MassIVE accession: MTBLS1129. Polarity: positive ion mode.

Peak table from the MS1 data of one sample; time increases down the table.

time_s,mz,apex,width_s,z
51,527.093,6.5e3,3,1
51,562.065,5.8e3,3,-
51,279.089,5.7e3,3,-
51,283.024,1.4e4,6,-
52,91.052,5.8e4,4,1
52,95.047,5.3e4,4,1
52,250.054,5.3e3,3,-
52,103.052,5.2e3,4,-
52,204.061,1.8e4,4,1
52,118.062,1.5e4,4,-
52,121.062,1.3e4,4,-
52,250.051,5.5e3,4,-
52,266.030,4.0e4,4,-
52,401.099,1.3e4,3,1
52,317.995,1.0e4,5,-
52,220.026,5.8e3,4,-
53,220.023,5.9e3,5,-
53,215.092,5.3e3,5,-
53,248.146,3.4e4,5,1
54,170.010,5.2e3,3,-
55,344.054,9.3e3,5,-
55,360.022,6.5e3,6,-
55,189.004,2.9e4,3,-
55,173.027,8.5e3,3,1
55,132.100,3.4e4,3,-
55,86.094,3.3e4,3,1
55,322.073,9.2e3,5,-
55,247.044,5.4e3,3,-
56,180.512,6.0e3,6,-
56,272.956,5.5e3,4,-
57,236.070,1.7e4,18,-
57,215.092,6.8e3,3,-
58,160.983,9.8e3,6,-
58,273.951,8.1e3,6,-
58,218.148,6.0e3,22,-
58,203.030,5.3e3,7,-
58,214.915,2.0e4,9,-
58,233.112,7.7e3,2,-
58,375.121,6.8e3,9,2
58,255.942,5.8e3,10,-
